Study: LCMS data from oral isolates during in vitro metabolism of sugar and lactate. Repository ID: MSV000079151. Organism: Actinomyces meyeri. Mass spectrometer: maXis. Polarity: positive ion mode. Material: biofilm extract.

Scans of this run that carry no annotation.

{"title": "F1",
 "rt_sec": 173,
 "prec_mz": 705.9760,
 "mz_values": [229.1491, 257.9853, 383.9022, 482.9262, 576.9608, 602.0189, 603.8120, 644.0082, 645.0121, 705.9846],
 "intensity_values": [12, 12, 13, 17, 13, 17, 14, 100, 47, 38]}

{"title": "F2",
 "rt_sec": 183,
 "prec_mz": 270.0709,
 "mz_values": [107.0475, 121.0626, 149.0595, 186.0430, 187.0082, 195.0483, 205.0159, 223.0273, 224.0275, 241.0367],
 "intensity_values": [68, 14, 28, 100, 14, 16, 63, 65, 14, 35]}

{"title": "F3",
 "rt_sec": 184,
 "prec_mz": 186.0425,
 "mz_values": [103.0566, 107.0482, 121.0640, 122.0670, 147.9824, 149.0594, 151.0064, 156.9936, 175.0083, 181.9899],
 "intensity_values": [9, 100, 24, 6, 7, 9, 6, 6, 6, 7]}

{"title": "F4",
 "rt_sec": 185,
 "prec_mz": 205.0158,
 "mz_values": [107.0475, 121.0655, 149.0596, 165.0363, 186.0442, 187.0053, 191.0032, 195.0462, 195.9685, 205.0142],
 "intensity_values": [97, 27, 31, 13, 100, 15, 13, 23, 25, 72]}

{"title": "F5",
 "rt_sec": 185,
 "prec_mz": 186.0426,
 "mz_values": [107.0481, 118.9804, 121.0637, 126.0369, 132.9975, 149.0596, 150.0621, 151.0058, 163.9770, 177.0237],
 "intensity_values": [100, 10, 26, 9, 9, 19, 11, 7, 7, 8]}

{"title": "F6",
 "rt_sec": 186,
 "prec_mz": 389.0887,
 "mz_values": [107.0483, 178.9763, 180.9781, 182.9747, 198.9900, 223.0928, 223.9976, 241.0001, 250.9931, 387.0514],
 "intensity_values": [27, 16, 41, 26, 16, 16, 34, 29, 22, 100]}

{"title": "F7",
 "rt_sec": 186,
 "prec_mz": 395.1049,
 "mz_values": [107.0483, 108.0509, 149.0578, 186.0416, 195.0448, 223.0248, 231.0555, 241.0367, 377.0968, 395.1101],
 "intensity_values": [100, 24, 18, 45, 13, 28, 18, 16, 24, 32]}

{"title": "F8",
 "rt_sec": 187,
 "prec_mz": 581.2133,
 "mz_values": [205.0161, 206.0206, 223.0267, 224.0293, 241.0387, 371.0799, 389.0862, 415.1532, 416.1556, 433.1620],
 "intensity_values": [58, 18, 100, 10, 41, 66, 12, 34, 12, 51]}

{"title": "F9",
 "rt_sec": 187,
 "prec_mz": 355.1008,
 "mz_values": [107.0448, 186.0424, 189.0511, 190.0583, 205.0156, 207.0449, 223.0235, 243.0772, 313.1104, 331.1119],
 "intensity_values": [10, 21, 100, 19, 11, 11, 15, 11, 14, 16]}

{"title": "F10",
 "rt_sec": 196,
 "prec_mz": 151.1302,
 "mz_values": [94.0788, 107.0729, 122.0966, 132.0015, 134.0107, 134.0959, 135.1033, 136.1050, 136.9271, 151.1302],
 "intensity_values": [6, 5, 6, 6, 5, 36, 100, 10, 5, 16]}

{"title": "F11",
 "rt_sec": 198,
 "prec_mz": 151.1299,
 "mz_values": [88.0104, 111.0139, 118.9147, 120.0802, 134.0952, 135.1035, 136.1074, 141.0210, 149.0520, 151.1292],
 "intensity_values": [4, 4, 4, 7, 23, 100, 12, 4, 4, 21]}

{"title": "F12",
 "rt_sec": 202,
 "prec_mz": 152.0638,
 "mz_values": [121.0862, 123.0696, 132.0020, 132.0733, 134.0522, 134.0949, 135.1038, 135.1249, 136.1100, 150.1275],
 "intensity_values": [7, 7, 8, 7, 8, 22, 60, 7, 14, 100]}

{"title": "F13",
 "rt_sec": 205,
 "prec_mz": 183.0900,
 "mz_values": [97.9680, 101.9478, 114.9592, 115.0542, 141.0572, 142.0652, 147.9971, 156.0808, 168.0688, 183.0909],
 "intensity_values": [4, 6, 4, 16, 4, 7, 3, 4, 11, 100]}

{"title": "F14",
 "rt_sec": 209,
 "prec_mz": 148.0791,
 "mz_values": [93.0720, 98.0227, 106.0014, 117.0664, 120.0797, 122.0935, 124.0132, 132.0011, 134.0978, 135.1034],
 "intensity_values": [11, 12, 16, 18, 22, 22, 26, 15, 27, 100]}

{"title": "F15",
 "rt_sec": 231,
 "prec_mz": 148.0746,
 "mz_values": [106.0041, 111.9742, 120.0786, 122.0917, 124.0151, 128.9517, 130.0046, 134.0950, 135.1041, 148.0720],
 "intensity_values": [12, 5, 12, 6, 13, 6, 5, 19, 100, 6]}

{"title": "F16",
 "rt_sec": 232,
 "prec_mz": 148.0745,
 "mz_values": [90.9775, 106.0034, 108.9871, 118.0590, 124.0133, 132.0023, 134.0972, 135.1031, 142.1791, 146.0568],
 "intensity_values": [9, 16, 9, 13, 18, 24, 27, 100, 9, 9]}

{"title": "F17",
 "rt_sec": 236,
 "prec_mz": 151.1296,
 "mz_values": [96.0815, 110.9761, 116.9329, 120.0786, 122.0604, 134.0936, 135.1034, 136.1075, 148.1132, 151.1280],
 "intensity_values": [5, 6, 6, 16, 7, 30, 100, 10, 6, 26]}

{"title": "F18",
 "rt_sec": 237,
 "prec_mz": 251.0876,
 "mz_values": [167.0625, 183.0363, 187.9259, 198.9245, 210.0917, 217.0192, 232.9305, 238.0767, 249.1134, 251.0873],
 "intensity_values": [13, 10, 12, 12, 11, 13, 12, 12, 19, 100]}

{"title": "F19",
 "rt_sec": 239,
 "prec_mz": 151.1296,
 "mz_values": [107.0840, 120.0815, 121.0008, 122.0964, 132.0016, 134.0964, 135.1037, 136.1077, 137.1438, 151.1281],
 "intensity_values": [7, 11, 7, 12, 15, 38, 100, 14, 7, 24]}

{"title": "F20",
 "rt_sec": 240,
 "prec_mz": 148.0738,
 "mz_values": [98.9759, 106.0037, 112.9853, 120.0790, 124.0149, 130.0670, 134.0968, 135.1023, 136.1062, 143.0014],
 "intensity_values": [11, 15, 9, 24, 15, 9, 34, 100, 7, 7]}

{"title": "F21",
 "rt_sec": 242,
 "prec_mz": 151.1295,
 "mz_values": [107.0737, 111.0726, 116.9910, 120.0811, 127.0422, 132.0047, 134.0945, 135.1036, 136.1086, 151.1298],
 "intensity_values": [6, 6, 6, 14, 6, 14, 25, 100, 8, 41]}

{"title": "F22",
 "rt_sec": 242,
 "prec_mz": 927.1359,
 "mz_values": [306.1199, 307.1261, 308.1348, 332.1819, 516.9227, 521.7892, 591.5169, 621.4166, 644.0126, 789.9792],
 "intensity_values": [100, 15, 9, 9, 9, 9, 10, 10, 16, 9]}

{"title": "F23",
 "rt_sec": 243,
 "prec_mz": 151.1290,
 "mz_values": [108.0831, 110.9715, 120.0817, 122.0143, 132.0034, 134.0956, 135.0726, 135.1040, 136.1096, 151.1287],
 "intensity_values": [6, 11, 8, 7, 10, 61, 8, 100, 7, 27]}

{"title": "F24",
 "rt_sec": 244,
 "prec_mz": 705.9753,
 "mz_values": [233.1157, 379.9815, 539.8871, 541.9839, 618.1218, 619.3892, 644.0052, 645.0109, 665.4467, 705.9700],
 "intensity_values": [12, 11, 14, 14, 14, 15, 100, 21, 12, 13]}

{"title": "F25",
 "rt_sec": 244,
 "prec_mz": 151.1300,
 "mz_values": [79.0533, 92.0304, 95.0719, 120.0798, 132.0014, 134.0972, 135.1038, 136.1061, 137.0992, 151.1301],
 "intensity_values": [4, 4, 4, 18, 8, 28, 100, 19, 4, 6]}

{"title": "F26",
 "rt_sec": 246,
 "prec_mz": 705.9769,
 "mz_values": [432.9122, 437.9416, 465.3713, 562.0430, 611.5339, 615.5219, 617.9783, 644.0025, 645.0059, 705.9787],
 "intensity_values": [13, 14, 13, 13, 13, 11, 11, 100, 16, 29]}

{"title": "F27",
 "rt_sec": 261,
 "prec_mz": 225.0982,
 "mz_values": [101.9500, 114.9549, 116.9695, 142.9717, 161.9675, 182.9556, 185.0181, 185.0533, 208.0371, 225.0996],
 "intensity_values": [51, 11, 12, 12, 13, 13, 14, 13, 12, 100]}

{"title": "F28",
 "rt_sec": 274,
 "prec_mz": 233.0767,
 "mz_values": [117.9596, 130.9937, 143.0491, 158.9648, 184.9368, 191.9883, 193.9928, 197.9657, 220.0909, 233.0780],
 "intensity_values": [10, 11, 13, 10, 12, 11, 13, 11, 10, 100]}

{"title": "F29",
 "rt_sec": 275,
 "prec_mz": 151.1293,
 "mz_values": [105.0507, 119.0155, 120.0798, 123.1005, 132.0017, 134.0946, 135.1037, 135.1266, 136.1067, 151.1306],
 "intensity_values": [5, 5, 15, 4, 4, 34, 100, 4, 16, 23]}

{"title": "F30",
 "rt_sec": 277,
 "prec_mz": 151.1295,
 "mz_values": [116.9319, 128.0199, 132.0035, 134.0955, 134.9432, 135.1033, 136.1098, 148.1109, 149.1129, 151.1288],
 "intensity_values": [8, 15, 9, 82, 9, 100, 33, 10, 9, 20]}

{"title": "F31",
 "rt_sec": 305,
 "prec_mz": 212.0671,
 "mz_values": [125.9830, 130.0631, 131.0621, 143.9957, 146.9989, 154.0724, 174.0224, 183.1361, 196.0328, 212.0677],
 "intensity_values": [7, 11, 8, 7, 6, 6, 6, 6, 8, 100]}

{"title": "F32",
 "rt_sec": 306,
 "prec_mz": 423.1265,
 "mz_values": [130.0635, 131.0676, 145.0076, 156.0798, 212.0687, 234.0482, 250.0436, 252.0588, 354.9656, 423.1218],
 "intensity_values": [86, 15, 13, 11, 17, 100, 23, 12, 13, 18]}

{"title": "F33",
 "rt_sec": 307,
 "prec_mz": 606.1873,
 "mz_values": [156.0102, 228.0328, 229.0349, 246.0428, 247.0468, 264.0540, 265.0583, 417.1117, 418.1139, 419.1120],
 "intensity_values": [3, 58, 10, 69, 11, 27, 9, 100, 29, 4]}

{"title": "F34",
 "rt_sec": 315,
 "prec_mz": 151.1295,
 "mz_values": [91.0535, 110.9726, 116.9329, 120.0796, 124.0186, 134.0945, 135.1036, 136.1079, 148.1084, 151.1298],
 "intensity_values": [11, 6, 9, 17, 6, 36, 100, 17, 6, 28]}

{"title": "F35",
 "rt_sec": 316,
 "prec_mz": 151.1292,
 "mz_values": [118.0634, 119.0798, 120.0792, 121.0884, 132.0047, 134.0950, 135.1035, 136.1070, 148.1085, 151.1291],
 "intensity_values": [8, 6, 17, 6, 5, 57, 100, 23, 6, 29]}

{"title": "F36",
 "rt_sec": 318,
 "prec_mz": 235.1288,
 "mz_values": [145.9511, 167.1011, 186.9152, 188.9834, 191.0822, 192.9394, 192.9962, 212.9475, 233.1130, 235.1298],
 "intensity_values": [15, 21, 13, 15, 13, 15, 15, 24, 31, 100]}

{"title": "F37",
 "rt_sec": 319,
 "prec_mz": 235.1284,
 "mz_values": [105.0365, 116.9373, 128.9942, 146.9956, 188.9807, 192.0104, 200.9593, 220.1294, 233.1281, 235.1321],
 "intensity_values": [11, 14, 12, 11, 13, 11, 11, 13, 11, 100]}

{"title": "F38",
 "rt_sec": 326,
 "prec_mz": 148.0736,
 "mz_values": [104.0049, 106.0035, 120.0829, 121.0884, 122.1001, 124.0126, 132.0019, 134.0948, 135.1037, 144.0054],
 "intensity_values": [6, 14, 8, 7, 9, 22, 11, 50, 100, 8]}

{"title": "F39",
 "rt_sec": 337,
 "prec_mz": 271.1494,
 "mz_values": [128.0379, 158.9949, 161.8990, 163.9796, 188.9203, 210.9435, 227.9907, 239.0603, 246.9902, 271.1486],
 "intensity_values": [12, 9, 10, 10, 19, 12, 10, 11, 9, 100]}

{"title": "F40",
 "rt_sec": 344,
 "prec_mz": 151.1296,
 "mz_values": [105.0677, 120.0796, 128.0672, 134.0965, 135.1030, 136.1067, 137.1111, 139.0569, 148.1119, 151.1295],
 "intensity_values": [8, 19, 9, 45, 100, 30, 8, 8, 8, 27]}

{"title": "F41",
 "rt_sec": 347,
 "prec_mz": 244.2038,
 "mz_values": [101.9529, 143.0468, 157.9075, 162.9416, 171.1204, 173.1126, 201.2189, 236.1003, 241.9865, 244.2031],
 "intensity_values": [12, 15, 13, 13, 14, 13, 13, 12, 13, 100]}

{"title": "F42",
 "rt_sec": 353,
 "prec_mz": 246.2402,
 "mz_values": [120.0831, 129.0693, 155.0795, 166.9391, 180.9477, 218.9529, 220.9126, 225.0435, 244.2017, 246.2421],
 "intensity_values": [9, 8, 12, 8, 8, 8, 8, 8, 9, 100]}

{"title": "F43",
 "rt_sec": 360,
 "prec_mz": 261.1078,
 "mz_values": [136.9295, 136.9598, 201.9310, 202.9476, 219.9641, 224.0950, 230.1083, 248.0080, 256.9690, 261.1080],
 "intensity_values": [8, 9, 12, 9, 9, 8, 8, 8, 9, 100]}

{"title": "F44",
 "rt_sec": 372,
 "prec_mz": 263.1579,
 "mz_values": [162.0428, 183.0219, 198.0430, 205.1195, 206.9621, 210.0437, 221.9314, 222.9410, 229.9695, 261.1269],
 "intensity_values": [19, 18, 100, 24, 19, 100, 20, 19, 20, 40]}

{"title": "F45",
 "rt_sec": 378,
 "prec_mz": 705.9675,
 "mz_values": [293.8587, 404.4475, 465.2130, 538.3767, 555.4200, 589.5638, 598.1919, 644.0123, 645.0181, 671.7050],
 "intensity_values": [13, 15, 13, 15, 13, 14, 13, 100, 18, 18]}

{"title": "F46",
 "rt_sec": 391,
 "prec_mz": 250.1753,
 "mz_values": [107.9653, 113.0405, 134.9364, 165.0648, 168.9397, 179.0733, 204.9544, 214.9662, 225.9761, 250.1775],
 "intensity_values": [11, 10, 11, 11, 15, 12, 11, 11, 11, 100]}

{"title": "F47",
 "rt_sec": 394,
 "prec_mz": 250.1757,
 "mz_values": [100.9875, 128.8930, 139.9739, 196.1751, 209.1526, 217.0899, 218.9707, 228.1113, 233.1556, 250.1753],
 "intensity_values": [9, 10, 10, 11, 9, 12, 9, 11, 9, 100]}

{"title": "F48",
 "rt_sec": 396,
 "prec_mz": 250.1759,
 "mz_values": [128.9473, 146.9107, 147.9149, 181.9585, 186.9424, 196.0497, 204.9942, 214.0480, 225.9760, 250.1773],
 "intensity_values": [11, 10, 10, 12, 10, 11, 11, 10, 11, 100]}

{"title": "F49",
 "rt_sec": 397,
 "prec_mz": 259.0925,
 "mz_values": [112.9220, 120.0592, 141.1276, 147.0303, 154.9978, 162.9112, 191.9884, 194.1870, 257.2501, 259.0947],
 "intensity_values": [14, 19, 11, 11, 14, 11, 15, 21, 19, 100]}

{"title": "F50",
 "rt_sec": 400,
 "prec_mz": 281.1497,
 "mz_values": [153.0490, 154.9334, 160.9510, 163.1501, 175.9207, 247.9737, 255.9279, 258.0016, 279.1389, 281.1478],
 "intensity_values": [13, 16, 13, 13, 13, 13, 17, 16, 15, 100]}

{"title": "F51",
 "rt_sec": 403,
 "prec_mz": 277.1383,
 "mz_values": [181.0361, 182.9962, 216.9344, 221.1583, 223.1190, 238.0032, 254.0750, 266.0682, 274.9814, 277.1412],
 "intensity_values": [15, 8, 8, 8, 8, 8, 8, 10, 8, 100]}

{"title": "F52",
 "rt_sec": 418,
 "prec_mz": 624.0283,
 "mz_values": [331.9515, 351.9577, 393.9695, 413.9756, 455.9857, 475.9918, 477.9884, 540.0024, 558.0142, 622.0289],
 "intensity_values": [4, 3, 5, 3, 6, 5, 6, 13, 6, 100]}

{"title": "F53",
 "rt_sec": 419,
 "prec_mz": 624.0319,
 "mz_values": [289.9398, 331.9535, 351.9611, 393.9699, 413.9711, 475.9909, 477.9873, 540.0065, 622.0277, 624.0317],
 "intensity_values": [4, 5, 3, 5, 3, 6, 7, 12, 100, 5]}

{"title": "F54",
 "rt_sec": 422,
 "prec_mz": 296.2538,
 "mz_values": [92.9262, 133.0289, 140.9173, 196.0022, 212.9400, 250.9283, 257.2397, 264.9915, 277.1671, 296.2551],
 "intensity_values": [9, 10, 14, 9, 11, 8, 14, 8, 11, 100]}

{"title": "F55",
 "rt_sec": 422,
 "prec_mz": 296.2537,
 "mz_values": [99.9613, 115.0020, 146.0546, 162.0512, 214.9165, 239.2391, 257.2479, 260.1702, 273.0706, 296.2544],
 "intensity_values": [8, 7, 8, 8, 7, 7, 12, 7, 7, 100]}

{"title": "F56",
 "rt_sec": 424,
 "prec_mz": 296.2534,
 "mz_values": [109.1036, 129.0896, 131.0781, 146.9314, 148.0795, 214.9078, 249.0183, 257.2499, 280.0773, 296.2550],
 "intensity_values": [8, 8, 9, 9, 10, 9, 14, 8, 11, 100]}

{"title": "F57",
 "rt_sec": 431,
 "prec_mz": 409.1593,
 "mz_values": [158.0905, 163.0687, 248.9776, 263.0029, 298.9503, 324.2287, 333.0026, 375.4565, 390.0060, 409.1618],
 "intensity_values": [13, 13, 11, 14, 12, 12, 14, 13, 12, 100]}

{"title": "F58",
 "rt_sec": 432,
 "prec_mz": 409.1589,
 "mz_values": [104.0009, 159.9778, 201.9707, 245.0769, 250.1030, 273.8374, 293.9372, 356.9861, 362.9863, 409.1600],
 "intensity_values": [9, 10, 10, 9, 9, 9, 9, 10, 9, 100]}

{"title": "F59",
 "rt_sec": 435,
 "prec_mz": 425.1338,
 "mz_values": [174.8952, 179.0040, 249.1471, 288.0030, 309.9895, 312.9786, 357.4187, 368.0429, 402.1135, 425.1391],
 "intensity_values": [12, 15, 12, 17, 12, 14, 13, 12, 12, 100]}

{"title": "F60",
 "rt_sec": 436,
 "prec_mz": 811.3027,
 "mz_values": [203.1034, 208.0028, 420.0527, 425.1351, 426.1456, 427.1406, 452.9536, 460.8320, 626.5677, 652.5880],
 "intensity_values": [10, 11, 11, 100, 22, 11, 11, 11, 12, 12]}

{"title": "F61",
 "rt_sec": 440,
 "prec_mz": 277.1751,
 "mz_values": [107.9674, 144.0114, 163.1425, 165.9687, 183.9182, 189.0191, 212.9483, 230.9516, 236.9428, 277.1786],
 "intensity_values": [13, 15, 13, 13, 17, 13, 15, 17, 15, 100]}

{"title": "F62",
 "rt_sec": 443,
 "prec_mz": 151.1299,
 "mz_values": [119.0712, 120.0801, 132.0042, 134.0957, 135.1036, 136.1066, 148.1117, 151.1304],
 "intensity_values": [3, 7, 3, 29, 100, 8, 3, 24]}

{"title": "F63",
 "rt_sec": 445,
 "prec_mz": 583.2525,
 "mz_values": [251.1177, 252.1326, 283.1089, 343.1271, 402.1761, 495.1987, 496.1996, 553.2030, 569.2354, 583.2520],
 "intensity_values": [32, 16, 19, 41, 19, 31, 17, 18, 18, 100]}

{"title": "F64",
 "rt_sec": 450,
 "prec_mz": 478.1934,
 "mz_values": [147.0883, 279.1103, 284.1094, 297.1184, 304.1154, 450.1931, 451.2020, 460.1843, 463.1697, 478.1947],
 "intensity_values": [13, 21, 14, 30, 15, 21, 28, 16, 19, 100]}

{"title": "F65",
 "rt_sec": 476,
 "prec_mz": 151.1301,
 "mz_values": [120.0781, 121.0866, 132.0009, 134.0957, 135.1037, 136.1064, 148.1134, 149.1194, 151.1293],
 "intensity_values": [9, 2, 4, 30, 100, 9, 3, 2, 10]}

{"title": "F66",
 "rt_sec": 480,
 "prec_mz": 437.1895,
 "mz_values": [121.9705, 221.9997, 229.8911, 236.8870, 241.1206, 267.0887, 303.9955, 310.3121, 404.4277, 437.1941],
 "intensity_values": [8, 8, 10, 8, 8, 8, 9, 8, 8, 100]}

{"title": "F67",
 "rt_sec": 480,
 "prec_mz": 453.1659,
 "mz_values": [189.1313, 211.0970, 225.1033, 322.0000, 364.0640, 392.9593, 398.4186, 413.2929, 418.4554, 453.1676],
 "intensity_values": [12, 13, 12, 17, 16, 12, 15, 17, 22, 100]}

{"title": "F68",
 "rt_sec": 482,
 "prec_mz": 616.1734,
 "mz_values": [185.0156, 437.1958, 438.2079, 498.1595, 528.8788, 555.1650, 557.1643, 558.1583, 559.1696, 616.1786],
 "intensity_values": [13, 50, 32, 15, 12, 13, 68, 19, 17, 100]}

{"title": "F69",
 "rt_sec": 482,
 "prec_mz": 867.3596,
 "mz_values": [269.1711, 330.1398, 395.1797, 438.1903, 453.1654, 454.1743, 455.1676, 649.1560, 724.3831, 839.2805],
 "intensity_values": [7, 9, 7, 8, 100, 24, 10, 6, 6, 7]}

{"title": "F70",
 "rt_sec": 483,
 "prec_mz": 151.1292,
 "mz_values": [105.0569, 111.0078, 120.0807, 121.0831, 131.9797, 134.0957, 135.1036, 136.0043, 136.1057, 151.1290],
 "intensity_values": [3, 3, 12, 4, 3, 26, 100, 3, 17, 31]}

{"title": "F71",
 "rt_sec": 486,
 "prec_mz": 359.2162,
 "mz_values": [209.9881, 214.9195, 224.9331, 230.1115, 240.9383, 249.0780, 328.0096, 339.1942, 357.2064, 359.2173],
 "intensity_values": [9, 10, 8, 7, 9, 8, 7, 7, 21, 100]}

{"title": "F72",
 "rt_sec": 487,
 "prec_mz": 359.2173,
 "mz_values": [110.9763, 175.9259, 240.9198, 251.9320, 287.0515, 314.9006, 315.0843, 356.1219, 357.1992, 359.2183],
 "intensity_values": [11, 8, 9, 9, 8, 8, 11, 8, 26, 100]}

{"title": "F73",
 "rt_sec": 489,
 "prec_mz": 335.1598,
 "mz_values": [137.0717, 159.1167, 181.0870, 185.1266, 215.1734, 236.9666, 249.9615, 262.9803, 277.1555, 335.1602],
 "intensity_values": [14, 12, 15, 14, 17, 15, 14, 15, 16, 100]}

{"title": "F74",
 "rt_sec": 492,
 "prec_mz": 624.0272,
 "mz_values": [331.9544, 333.9487, 393.9686, 413.9747, 455.9893, 475.9921, 477.9890, 540.0073, 558.0197, 622.0289],
 "intensity_values": [4, 4, 4, 5, 5, 6, 5, 11, 6, 100]}

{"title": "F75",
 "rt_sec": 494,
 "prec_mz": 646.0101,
 "mz_values": [321.9643, 372.0131, 380.1100, 437.0220, 443.4694, 462.1941, 581.2421, 622.5343, 633.5417, 644.0109],
 "intensity_values": [5, 6, 7, 7, 5, 11, 7, 6, 5, 100]}

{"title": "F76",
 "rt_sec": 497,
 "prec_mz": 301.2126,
 "mz_values": [131.0872, 145.1013, 160.9863, 227.1503, 229.0801, 258.1230, 258.2542, 282.2790, 283.2781, 284.2898],
 "intensity_values": [14, 14, 18, 16, 15, 14, 15, 100, 22, 19]}

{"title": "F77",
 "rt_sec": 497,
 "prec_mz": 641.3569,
 "mz_values": [276.0452, 286.9132, 379.1716, 509.9021, 580.0538, 593.1792, 599.5314, 600.0773, 606.3730, 641.3661],
 "intensity_values": [32, 44, 34, 35, 43, 42, 38, 40, 32, 100]}

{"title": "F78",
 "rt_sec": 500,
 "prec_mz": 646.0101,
 "mz_values": [227.9849, 337.1025, 348.9769, 350.8868, 409.7882, 526.5650, 565.5262, 588.3145, 644.0116, 646.0190],
 "intensity_values": [5, 6, 5, 5, 5, 5, 6, 5, 100, 10]}

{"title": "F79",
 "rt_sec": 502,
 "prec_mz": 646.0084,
 "mz_values": [149.0585, 315.1218, 329.2080, 337.1038, 338.1086, 416.0606, 457.5310, 480.9779, 644.0076, 644.1956],
 "intensity_values": [16, 18, 16, 100, 21, 13, 14, 15, 32, 14]}

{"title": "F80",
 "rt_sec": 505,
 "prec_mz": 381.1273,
 "mz_values": [149.0592, 149.1325, 179.9532, 192.9936, 193.9985, 248.9744, 303.0800, 313.2041, 341.0184, 381.1306],
 "intensity_values": [23, 12, 15, 12, 11, 13, 11, 11, 14, 100]}

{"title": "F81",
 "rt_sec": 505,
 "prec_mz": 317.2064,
 "mz_values": [105.0318, 106.0337, 124.0831, 149.0583, 150.0610, 191.1786, 209.0461, 225.9611, 275.0937, 317.2092],
 "intensity_values": [20, 8, 8, 100, 17, 7, 7, 8, 8, 15]}

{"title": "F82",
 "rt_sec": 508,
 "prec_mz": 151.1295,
 "mz_values": [110.9783, 120.0797, 121.0841, 122.0210, 132.0017, 134.0960, 135.1040, 136.1040, 148.1148, 151.1304],
 "intensity_values": [2, 12, 3, 2, 3, 43, 100, 17, 2, 23]}

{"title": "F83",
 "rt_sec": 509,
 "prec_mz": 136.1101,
 "mz_values": [91.0536, 106.0678, 110.9742, 116.9911, 120.0744, 121.0876, 123.0830, 128.0448, 134.0982, 136.1105],
 "intensity_values": [23, 12, 9, 11, 9, 30, 12, 8, 12, 100]}

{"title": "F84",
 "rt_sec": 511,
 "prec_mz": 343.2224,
 "mz_values": [158.9725, 222.1687, 230.1145, 255.0785, 290.8913, 299.2257, 341.1397, 341.2068, 341.2657, 343.2216],
 "intensity_values": [11, 12, 11, 11, 12, 11, 12, 27, 19, 100]}

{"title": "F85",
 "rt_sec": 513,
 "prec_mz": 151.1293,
 "mz_values": [118.0678, 120.0803, 132.0021, 134.0963, 135.1037, 136.1065, 151.1307],
 "intensity_values": [2, 9, 4, 33, 100, 15, 20]}

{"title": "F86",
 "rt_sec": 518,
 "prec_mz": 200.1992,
 "mz_values": [100.9287, 114.0861, 117.9403, 128.9481, 148.0699, 157.0762, 175.0638, 178.9588, 186.0973, 200.2001],
 "intensity_values": [8, 7, 7, 12, 8, 8, 8, 8, 9, 100]}

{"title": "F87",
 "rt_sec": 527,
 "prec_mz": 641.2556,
 "mz_values": [355.1272, 412.1735, 430.1777, 431.1726, 476.9536, 530.8530, 536.3514, 562.9500, 572.4337, 641.2529],
 "intensity_values": [52, 37, 100, 50, 39, 35, 37, 37, 35, 37]}

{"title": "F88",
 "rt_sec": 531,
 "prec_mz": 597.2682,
 "mz_values": [197.1156, 254.9418, 275.9426, 340.1111, 418.1785, 497.8535, 510.2151, 510.8911, 528.8831, 597.2676],
 "intensity_values": [19, 15, 18, 16, 18, 18, 20, 19, 17, 100]}

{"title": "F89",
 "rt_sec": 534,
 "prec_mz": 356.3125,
 "mz_values": [100.0751, 135.0843, 157.9778, 161.9144, 240.2375, 242.2498, 256.3227, 308.9986, 354.3389, 356.3156],
 "intensity_values": [14, 15, 14, 13, 13, 14, 13, 14, 33, 100]}

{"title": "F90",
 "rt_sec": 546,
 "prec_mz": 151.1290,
 "mz_values": [107.0697, 119.0712, 120.0804, 121.0877, 132.0048, 134.0965, 135.1038, 135.1676, 136.1062, 151.1311],
 "intensity_values": [4, 3, 9, 4, 4, 36, 100, 2, 17, 22]}

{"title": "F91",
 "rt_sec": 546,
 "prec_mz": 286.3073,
 "mz_values": [113.0595, 133.1024, 158.9725, 182.9558, 183.1146, 201.0017, 221.9137, 265.1277, 267.2187, 286.3087],
 "intensity_values": [12, 12, 12, 12, 12, 14, 12, 15, 12, 100]}

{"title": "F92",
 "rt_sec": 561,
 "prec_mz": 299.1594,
 "mz_values": [192.9825, 195.1161, 199.1550, 239.2361, 250.9599, 255.0308, 258.2781, 259.0928, 259.2777, 299.1602],
 "intensity_values": [10, 9, 8, 14, 8, 10, 28, 9, 15, 100]}

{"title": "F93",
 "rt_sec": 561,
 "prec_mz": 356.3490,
 "mz_values": [102.0897, 208.8706, 257.9696, 299.1555, 304.0787, 312.3175, 313.1724, 315.2361, 338.3408, 356.3517],
 "intensity_values": [7, 7, 11, 14, 6, 7, 7, 11, 8, 100]}

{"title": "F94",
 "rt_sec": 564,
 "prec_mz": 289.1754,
 "mz_values": [130.8959, 145.0246, 145.1133, 171.0751, 192.1457, 251.1743, 270.1809, 287.1964, 287.3120, 289.1755],
 "intensity_values": [11, 9, 10, 9, 9, 9, 10, 9, 22, 100]}

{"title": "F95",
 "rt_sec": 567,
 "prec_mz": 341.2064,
 "mz_values": [122.0981, 132.0026, 144.0771, 168.9252, 217.9412, 232.2025, 262.0679, 299.1260, 339.1834, 341.2085],
 "intensity_values": [12, 10, 9, 11, 11, 10, 10, 10, 14, 100]}

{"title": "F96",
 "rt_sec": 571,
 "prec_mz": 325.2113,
 "mz_values": [163.1528, 204.9545, 207.0912, 226.8806, 227.8830, 266.9060, 279.1458, 291.2752, 323.1960, 325.2120],
 "intensity_values": [11, 12, 11, 11, 11, 12, 12, 12, 20, 100]}

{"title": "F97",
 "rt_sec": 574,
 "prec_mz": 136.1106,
 "mz_values": [93.0740, 117.9597, 120.0802, 121.0874, 122.0870, 133.0748, 134.0943, 136.1119],
 "intensity_values": [14, 10, 11, 44, 16, 9, 13, 100]}

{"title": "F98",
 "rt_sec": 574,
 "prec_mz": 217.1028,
 "mz_values": [120.0766, 133.0037, 156.1024, 174.9901, 195.0200, 195.1089, 196.0274, 202.2480, 210.0631, 217.1031],
 "intensity_values": [13, 15, 13, 12, 12, 16, 14, 16, 14, 100]}

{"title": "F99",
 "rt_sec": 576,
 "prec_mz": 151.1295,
 "mz_values": [107.0725, 117.0591, 120.0797, 122.0952, 134.0959, 135.1040, 136.1074, 149.1154, 151.1304],
 "intensity_values": [2, 2, 11, 7, 35, 100, 16, 3, 19]}

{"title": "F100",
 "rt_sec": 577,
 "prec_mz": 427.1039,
 "mz_values": [105.0333, 160.9940, 179.0004, 194.0014, 207.1341, 215.0226, 358.4132, 366.0452, 413.4832, 427.1045],
 "intensity_values": [39, 10, 28, 10, 10, 19, 11, 11, 13, 100]}
